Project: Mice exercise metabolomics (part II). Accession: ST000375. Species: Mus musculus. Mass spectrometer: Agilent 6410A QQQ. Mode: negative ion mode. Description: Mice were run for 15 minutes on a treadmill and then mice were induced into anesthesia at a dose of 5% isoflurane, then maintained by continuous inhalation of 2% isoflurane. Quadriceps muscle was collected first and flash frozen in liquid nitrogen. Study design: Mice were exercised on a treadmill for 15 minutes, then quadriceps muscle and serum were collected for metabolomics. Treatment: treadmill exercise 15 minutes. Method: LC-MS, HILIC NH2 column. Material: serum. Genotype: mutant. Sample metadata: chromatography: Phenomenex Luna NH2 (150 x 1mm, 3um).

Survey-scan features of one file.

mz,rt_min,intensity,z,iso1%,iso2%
230.984,2.85,8.8e2,-,-,-
247.043,2.87,3.0e3,-,-,-
229.050,2.87,2.5e3,-,-,-
121.035,2.87,1.5e3,-,-,-
644.960,2.87,1.3e3,-,-,-
165.076,2.87,1.0e3,-,-,-
151.063,2.87,8.5e2,-,-,-
388.822,2.87,7.8e2,-,-,-
794.544,2.89,3.3e3,-,-,-
265.137,2.89,7.7e2,-,-,-
816.549,2.90,3.2e3,-,-,-
602.518,2.90,8.9e2,-,-,-
815.553,2.90,8.2e2,-,-,-
171.145,2.92,1.6e3,-,-,-
281.256,2.92,1.4e3,-,-,-
594.967,2.92,1.4e3,-,-,-
241.224,2.92,8.1e2,-,-,-
112.057,2.94,2.7e3,-,-,-
865.574,2.94,2.6e3,-,-,-
143.114,2.94,1.5e3,-,-,-
528.312,2.94,1.3e3,-,-,-
141.024,2.94,1.3e3,-,-,-
263.053,2.94,1.0e3,-,-,-
845.569,2.94,8.1e2,-,-,-
450.302,2.94,7.9e2,-,-,-
172.963,2.95,2.1e3,-,-,-
287.168,2.95,1.9e3,-,-,-
176.050,2.95,1.6e3,-,-,-
538.267,2.95,1.5e3,-,-,-
868.567,2.95,1.5e3,-,-,-
225.086,2.95,8.7e2,-,-,-
263.120,2.97,2.1e3,-,-,-
823.554,2.97,1.9e3,-,-,-
256.243,2.97,1.7e3,-,-,-
598.215,2.97,1.5e3,1,25,39
181.077,2.97,9.4e2,-,-,-
824.546,2.99,9.2e2,-,-,-
787.521,3.00,1.7e3,-,-,-
862.605,3.00,1.4e3,1,53,-
230.989,3.00,1.4e3,-,-,-
544.967,3.00,1.2e3,-,-,-
229.049,3.02,2.3e3,-,-,-
716.508,3.02,2.0e3,1,44,-
112.052,3.02,1.2e3,-,-,-
199.172,3.02,1.1e3,-,-,-
209.072,3.02,8.6e2,-,-,-
460.283,3.02,8.6e2,-,-,-
395.260,3.02,8.4e2,-,-,-
777.556,3.04,2.4e3,-,-,-
886.609,3.04,2.1e3,1,56,-
799.553,3.04,1.8e3,-,-,-
554.337,3.04,1.1e3,-,-,-
801.566,3.04,1.1e3,-,-,-
195.812,3.04,1.1e3,-,-,-
177.044,3.04,9.1e2,-,-,-
510.236,3.04,8.9e2,-,-,-
430.975,3.04,8.7e2,-,-,-
735.524,3.04,8.4e2,-,-,-
479.191,3.04,7.9e2,-,-,-
768.532,3.05,1.3e3,-,-,-
742.535,3.05,1.1e3,-,-,-
194.074,3.05,8.0e2,-,-,-
154.948,3.07,1.5e3,-,-,-
381.241,3.07,1.4e3,-,-,-
759.520,3.07,1.3e3,-,-,-
235.182,3.09,2.1e3,-,-,-
307.196,3.09,1.5e3,-,-,-
337.204,3.09,1.3e3,-,-,-
834.569,3.09,1.1e3,-,-,-
271.082,3.09,9.3e2,-,-,-
749.772,3.09,9.0e2,-,-,-
803.468,3.09,8.0e2,-,-,-
163.062,3.10,1.9e3,-,-,-
906.633,3.10,1.5e3,1,66,23
111.020,3.10,7.7e2,-,-,-
733.503,3.12,3.2e3,1,45,-
743.491,3.12,2.7e3,-,-,-
807.501,3.12,2.2e3,1,53,-
735.516,3.12,1.5e3,-,-,-
744.505,3.12,1.3e3,-,-,-
904.621,3.12,9.7e2,1,47,-
806.989,3.12,8.9e2,-,-,-
878.602,3.14,1.2e3,1,61,47
367.227,3.14,1.1e3,-,-,-
594.962,3.14,9.8e2,-,-,-
380.980,3.14,9.5e2,-,-,-
707.485,3.15,1.1e3,-,-,-
388.825,3.15,9.9e2,-,-,-
249.033,3.17,2.5e3,-,-,-
494.970,3.17,1.2e3,-,-,-
380.976,3.17,1.1e3,-,-,-
197.808,3.19,1.9e3,-,-,-
821.531,3.19,1.7e3,-,-,-
717.482,3.19,1.1e3,1,57,-
724.519,3.19,8.7e2,-,-,-
848.506,3.19,8.0e2,-,-,-
231.041,3.19,7.8e2,-,-,-
693.471,3.20,2.9e3,1,47,-
353.206,3.20,2.1e3,1,24,-
227.202,3.20,1.5e3,-,-,-
